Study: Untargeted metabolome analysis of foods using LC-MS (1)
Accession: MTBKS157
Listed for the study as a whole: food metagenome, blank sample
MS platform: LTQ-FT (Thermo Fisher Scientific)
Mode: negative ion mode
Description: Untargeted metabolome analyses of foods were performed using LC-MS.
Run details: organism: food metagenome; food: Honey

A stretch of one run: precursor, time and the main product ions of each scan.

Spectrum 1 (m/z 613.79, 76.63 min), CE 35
297.30 / 27
311.18 / 19
350.40 / 37
383.37 / 14
408.44 / 18
446.97 / 52
544.40 / 49
563.27 / 51
567.50 / 36
569.91 / 44
587.17 / 16
590.55 / 100
595.28 / 20
596.42 / 77

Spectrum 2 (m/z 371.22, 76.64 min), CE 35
277.11 / 4
291.43 / 7
309.19 / 6
323.23 / 4
325.19 / 39
326.58 / 4
335.24 / 4
353.34 / 100

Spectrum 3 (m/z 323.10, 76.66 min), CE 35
100.94 / 28
112.97 / 26
143.01 / 36
161.00 / 100
179.02 / 14
203.03 / 11
215.07 / 5
221.10 / 13
233.07 / 74
235.03 / 13
275.18 / 7
279.25 / 6
293.21 / 8
305.15 / 45

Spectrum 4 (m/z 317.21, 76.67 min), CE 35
299.20 / 100

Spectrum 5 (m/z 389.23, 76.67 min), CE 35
201.06 / 15
205.04 / 19
219.18 / 19
233.19 / 30
247.12 / 62
261.22 / 59
275.32 / 100
289.16 / 48
303.34 / 39
343.16 / 20
345.16 / 22
353.12 / 19
370.64 / 23
371.34 / 89

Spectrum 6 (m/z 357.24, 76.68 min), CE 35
321.17 / 5
323.34 / 5
339.34 / 100
341.35 / 8

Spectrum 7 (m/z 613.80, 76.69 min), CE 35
283.21 / 67
427.08 / 30
433.14 / 28
471.44 / 77
475.53 / 25
485.20 / 31
505.71 / 29
533.54 / 29
539.54 / 37
553.51 / 100
568.22 / 93
570.38 / 58
577.41 / 24
595.31 / 29

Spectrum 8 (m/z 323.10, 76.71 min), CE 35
100.95 / 25
112.99 / 26
124.96 / 8
131.04 / 7
143.04 / 30
161.00 / 100
178.98 / 17
203.13 / 9
221.07 / 19
233.10 / 81
235.17 / 9
275.09 / 9
293.19 / 5
305.09 / 39

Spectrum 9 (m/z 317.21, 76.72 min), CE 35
299.24 / 100

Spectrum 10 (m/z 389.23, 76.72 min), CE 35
159.05 / 14
171.08 / 12
233.17 / 38
245.13 / 14
247.14 / 36
259.19 / 10
261.34 / 29
275.18 / 82
289.35 / 48
303.27 / 14
329.04 / 11
343.19 / 12
345.11 / 11
371.20 / 100

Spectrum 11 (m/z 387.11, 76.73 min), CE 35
161.05 / 5
262.99 / 5
322.70 / 6
325.26 / 14
341.05 / 100
342.72 / 9
344.53 / 7
351.36 / 4
353.23 / 7
368.54 / 10
369.27 / 41

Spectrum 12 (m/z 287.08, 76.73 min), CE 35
100.81 / 16
113.00 / 7
124.95 / 43
142.98 / 16
150.99 / 8
161.03 / 34
179.17 / 20
185.07 / 8
225.38 / 8
241.29 / 13
243.01 / 18
245.23 / 19
251.22 / 17
269.09 / 100

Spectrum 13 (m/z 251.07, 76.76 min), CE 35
101.00 / 6
130.78 / 4
142.95 / 6
155.18 / 5
178.88 / 4
191.05 / 9
195.31 / 5
207.13 / 20
208.20 / 7
208.98 / 8
210.15 / 5
223.13 / 17
232.88 / 18
251.12 / 100

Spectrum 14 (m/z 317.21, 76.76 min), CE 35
299.24 / 100

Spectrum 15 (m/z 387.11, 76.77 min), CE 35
227.23 / 4
253.30 / 4
280.77 / 4
289.19 / 5
341.15 / 100
351.14 / 6
368.19 / 10
369.43 / 36
371.49 / 7

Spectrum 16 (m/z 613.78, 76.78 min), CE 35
283.51 / 33
432.69 / 31
455.11 / 30
471.34 / 27
481.39 / 64
486.50 / 60
507.52 / 28
516.88 / 26
517.78 / 41
522.16 / 47
524.57 / 100
570.46 / 37
577.58 / 41
595.87 / 85

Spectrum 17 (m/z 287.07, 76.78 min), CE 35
96.92 / 20
112.88 / 19
125.01 / 63
136.89 / 17
142.90 / 45
161.07 / 32
167.05 / 35
181.17 / 23
197.28 / 26
206.86 / 21
241.17 / 30
243.00 / 52
268.08 / 21
269.21 / 100

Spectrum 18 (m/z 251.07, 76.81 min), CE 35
119.00 / 9
130.97 / 5
148.14 / 4
160.89 / 7
164.72 / 6
179.00 / 11
191.22 / 6
207.20 / 21
208.13 / 9
209.29 / 24
221.11 / 12
223.13 / 15
233.14 / 21
251.18 / 100

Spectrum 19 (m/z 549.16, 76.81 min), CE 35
199.19 / 9
251.31 / 6
298.09 / 10
338.92 / 6
369.32 / 19
424.87 / 7
459.31 / 8
481.96 / 11
502.63 / 11
503.32 / 100
505.50 / 18
519.36 / 11
531.40 / 13
532.57 / 25

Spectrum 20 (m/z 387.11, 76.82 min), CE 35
251.83 / 4
311.49 / 4
325.43 / 5
341.07 / 100
342.48 / 5
343.22 / 9
351.34 / 8
368.40 / 5
369.21 / 27
371.37 / 5

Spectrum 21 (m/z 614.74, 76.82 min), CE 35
227.90 / 21
272.26 / 39
294.90 / 82
430.53 / 19
463.42 / 54
524.67 / 65
526.25 / 40
541.18 / 68
552.42 / 23
556.89 / 22
572.11 / 36
585.58 / 100
594.54 / 26
596.40 / 30

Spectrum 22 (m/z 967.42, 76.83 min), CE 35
629.10 / 34
807.03 / 100
907.67 / 44
923.44 / 37
926.20 / 61
950.03 / 21

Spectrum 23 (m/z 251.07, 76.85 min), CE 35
100.97 / 7
131.01 / 7
142.97 / 7
161.03 / 5
167.07 / 3
179.17 / 10
181.09 / 3
207.04 / 28
208.13 / 18
209.25 / 19
222.20 / 6
223.08 / 14
233.16 / 22
251.19 / 100

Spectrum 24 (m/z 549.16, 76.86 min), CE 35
318.86 / 5
369.40 / 16
423.04 / 5
477.19 / 7
489.18 / 8
503.27 / 100
504.47 / 15
517.65 / 6
530.56 / 10
531.24 / 5

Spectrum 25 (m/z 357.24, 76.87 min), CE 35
271.31 / 4
311.15 / 5
321.13 / 5
323.57 / 9
339.36 / 100
341.33 / 17

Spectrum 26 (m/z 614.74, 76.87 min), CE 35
257.92 / 25
283.19 / 9
322.44 / 11
392.02 / 37
448.42 / 15
499.40 / 12
503.30 / 11
525.51 / 12
554.38 / 11
569.09 / 15
570.34 / 13
584.48 / 9
586.89 / 15
596.66 / 100

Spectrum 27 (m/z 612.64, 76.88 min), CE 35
261.90 / 29
296.76 / 25
303.15 / 60
382.13 / 40
388.28 / 27
412.69 / 49
492.13 / 32
502.16 / 36
513.63 / 27
567.38 / 78
576.31 / 58
594.10 / 100
595.32 / 42
610.95 / 28

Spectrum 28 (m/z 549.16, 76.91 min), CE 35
281.42 / 8
327.31 / 5
350.74 / 5
487.20 / 7
503.33 / 100
505.22 / 16
506.06 / 5
510.21 / 6
513.23 / 6
520.72 / 6
530.78 / 22

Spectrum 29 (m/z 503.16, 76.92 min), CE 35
160.92 / 10
179.05 / 20
221.08 / 28
262.93 / 34
323.18 / 100
341.33 / 32
411.49 / 11
431.28 / 21
441.67 / 11
457.10 / 71
459.38 / 32
484.51 / 20
485.25 / 72
502.79 / 15

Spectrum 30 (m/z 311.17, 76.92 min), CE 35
183.02 / 100
183.97 / 16
197.16 / 8
226.02 / 4
239.15 / 12
240.08 / 5
247.30 / 9
249.23 / 7
267.37 / 18
293.24 / 47
311.21 / 13

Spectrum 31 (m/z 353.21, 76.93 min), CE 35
257.13 / 4
259.30 / 17
291.06 / 10
307.28 / 12
309.21 / 15
335.24 / 100
336.15 / 5
337.23 / 24

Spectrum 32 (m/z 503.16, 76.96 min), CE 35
143.15 / 23
161.11 / 27
178.97 / 38
221.11 / 100
323.21 / 95
340.99 / 52
413.17 / 16
430.07 / 16
443.52 / 14
457.28 / 67
470.36 / 16
475.51 / 17
484.60 / 19
485.57 / 64

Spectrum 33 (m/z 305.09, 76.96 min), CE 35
112.89 / 25
118.85 / 19
124.99 / 38
126.97 / 36
137.06 / 14
141.10 / 12
142.92 / 61
155.02 / 14
161.05 / 30
196.89 / 11
215.10 / 40
260.99 / 47
277.13 / 16
286.94 / 100

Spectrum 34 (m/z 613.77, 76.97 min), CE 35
291.29 / 68
316.34 / 30
421.14 / 46
423.27 / 46
433.40 / 74
443.58 / 29
446.55 / 32
465.41 / 54
525.30 / 46
550.35 / 31
567.03 / 100
569.69 / 82
595.08 / 85
596.28 / 31

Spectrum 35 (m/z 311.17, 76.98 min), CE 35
182.92 / 100
184.04 / 14
197.05 / 9
227.16 / 6
239.21 / 12
243.47 / 6
247.40 / 5
249.22 / 4
267.21 / 18
275.27 / 5
293.22 / 43
311.35 / 19

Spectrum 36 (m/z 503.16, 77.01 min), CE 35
160.89 / 31
179.03 / 48
232.63 / 12
281.32 / 12
323.16 / 60
341.00 / 30
389.19 / 17
427.39 / 15
438.58 / 20
457.27 / 71
460.06 / 14
466.54 / 20
472.74 / 38
485.25 / 100

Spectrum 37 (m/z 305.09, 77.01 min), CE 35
96.89 / 17
124.43 / 17
125.06 / 41
126.87 / 29
141.08 / 17
143.06 / 70
161.04 / 37
179.14 / 33
215.12 / 76
227.09 / 17
269.17 / 24
275.21 / 21
286.36 / 82
287.24 / 100

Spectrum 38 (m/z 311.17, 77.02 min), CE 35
170.11 / 11
182.93 / 100
183.93 / 21
197.02 / 7
198.04 / 9
213.06 / 6
239.17 / 8
247.31 / 12
249.23 / 12
265.03 / 7
267.33 / 23
283.33 / 4
293.33 / 51
311.27 / 22

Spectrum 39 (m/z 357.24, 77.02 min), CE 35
313.29 / 8
323.28 / 6
339.30 / 100
341.30 / 17

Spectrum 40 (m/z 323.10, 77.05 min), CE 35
100.89 / 18
112.98 / 30
119.07 / 7
131.02 / 7
142.89 / 24
160.98 / 100
178.93 / 12
203.10 / 16
221.11 / 24
233.00 / 89
275.10 / 9
277.06 / 7
293.01 / 6
305.12 / 45

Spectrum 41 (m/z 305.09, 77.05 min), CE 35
96.80 / 23
118.91 / 25
125.08 / 39
126.94 / 32
143.01 / 100
145.02 / 17
159.15 / 32
160.91 / 48
179.02 / 30
215.03 / 39
275.06 / 19
277.06 / 24
286.43 / 47
287.32 / 72

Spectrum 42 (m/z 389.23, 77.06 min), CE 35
219.03 / 16
227.34 / 13
233.17 / 22
247.27 / 17
261.17 / 44
275.28 / 67
289.32 / 38
329.27 / 20
339.13 / 15
343.10 / 28
345.27 / 30
353.27 / 14
371.26 / 100
373.21 / 19

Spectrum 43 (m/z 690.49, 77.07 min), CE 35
280.29 / 49
356.07 / 47
452.61 / 56
509.40 / 40
519.32 / 100
520.44 / 97
582.54 / 78
595.13 / 27
631.85 / 26
642.25 / 80
643.79 / 39
671.02 / 35
672.21 / 59
675.85 / 36

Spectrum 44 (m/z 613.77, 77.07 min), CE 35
201.10 / 25
269.43 / 38
295.33 / 46
326.68 / 19
378.04 / 100
451.91 / 69
517.48 / 23
550.78 / 25
553.19 / 85
567.24 / 20
569.47 / 39
573.15 / 56
595.37 / 41
596.41 / 31

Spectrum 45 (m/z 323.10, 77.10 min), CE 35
100.88 / 29
112.95 / 30
118.95 / 6
130.99 / 7
143.02 / 27
161.00 / 100
178.93 / 18
203.09 / 12
221.00 / 14
233.09 / 84
235.17 / 11
275.06 / 9
277.10 / 7
305.19 / 59

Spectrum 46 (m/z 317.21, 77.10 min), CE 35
299.30 / 100

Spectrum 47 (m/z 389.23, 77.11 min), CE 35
157.17 / 15
191.08 / 10
217.29 / 11
219.07 / 21
233.10 / 26
247.37 / 16
273.22 / 19
275.28 / 69
289.31 / 63
301.41 / 14
303.21 / 25
342.97 / 14
371.43 / 100
372.50 / 20

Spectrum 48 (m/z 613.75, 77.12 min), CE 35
391.25 / 72
421.16 / 29
424.62 / 40
433.37 / 40
435.59 / 59
478.91 / 57
552.62 / 48
556.46 / 55
569.36 / 40
574.08 / 34
585.22 / 51
595.60 / 100
596.43 / 28
597.23 / 27

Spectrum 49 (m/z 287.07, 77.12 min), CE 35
101.03 / 27
125.02 / 100
142.95 / 66
160.96 / 21
179.09 / 33
207.20 / 16
227.09 / 28
240.46 / 16
241.25 / 21
243.03 / 42
251.41 / 23
266.80 / 40
268.33 / 37
269.19 / 99

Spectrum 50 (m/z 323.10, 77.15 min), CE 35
100.95 / 28
112.98 / 30
118.92 / 8
124.99 / 9
142.90 / 21
160.96 / 100
178.90 / 9
203.07 / 17
221.08 / 18
232.99 / 74
235.13 / 11
275.03 / 7
293.20 / 6
305.20 / 59

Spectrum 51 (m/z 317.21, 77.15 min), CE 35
299.29 / 100

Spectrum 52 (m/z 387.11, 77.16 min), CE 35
161.11 / 11
179.15 / 6
182.81 / 5
227.12 / 6
301.34 / 4
322.85 / 7
341.16 / 100
343.28 / 8
356.58 / 8
368.30 / 7
369.15 / 40

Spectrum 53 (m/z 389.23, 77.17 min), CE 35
191.01 / 17
219.21 / 18
233.21 / 41
247.21 / 31
261.17 / 33
275.14 / 69
289.30 / 100
303.29 / 19
343.10 / 17
345.05 / 15
353.41 / 21
371.21 / 100
372.24 / 16
373.56 / 24

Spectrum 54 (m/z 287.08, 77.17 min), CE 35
101.04 / 12
122.95 / 14
124.95 / 33
126.86 / 14
143.02 / 24
160.97 / 14
178.87 / 42
197.16 / 11
224.46 / 15
227.22 / 14
243.14 / 11
251.10 / 17
259.06 / 11
269.24 / 100

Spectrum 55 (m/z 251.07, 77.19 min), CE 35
88.79 / 13
96.97 / 7
113.11 / 6
130.83 / 5
161.05 / 13
180.14 / 8
195.08 / 7
207.16 / 32
209.24 / 19
222.06 / 9
223.19 / 10
224.12 / 5
233.23 / 15
251.18 / 100

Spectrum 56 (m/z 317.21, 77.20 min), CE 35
299.25 / 100

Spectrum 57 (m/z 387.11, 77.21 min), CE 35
156.77 / 9
292.37 / 6
322.58 / 5
341.05 / 100
343.23 / 14
351.44 / 6
355.03 / 6
368.38 / 12
369.35 / 35
371.45 / 7

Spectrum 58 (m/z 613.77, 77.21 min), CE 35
288.12 / 29
301.43 / 100
320.39 / 23
325.38 / 21
326.83 / 54
373.30 / 99
397.79 / 19
407.34 / 16
457.53 / 63
493.17 / 79
583.70 / 73
595.44 / 80
596.56 / 23
610.77 / 21

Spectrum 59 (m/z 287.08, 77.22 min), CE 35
124.94 / 100
136.94 / 23
143.06 / 14
160.90 / 22
168.91 / 17
178.92 / 16
225.31 / 20
226.54 / 15
227.39 / 17
241.18 / 23
243.16 / 42
257.11 / 29
268.58 / 83
269.34 / 81

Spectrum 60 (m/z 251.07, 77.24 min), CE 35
88.86 / 9
101.01 / 6
158.97 / 5
161.13 / 6
178.95 / 16
197.09 / 5
205.26 / 6
207.13 / 41
207.98 / 5
209.20 / 29
222.16 / 5
223.14 / 31
233.07 / 29
251.08 / 100
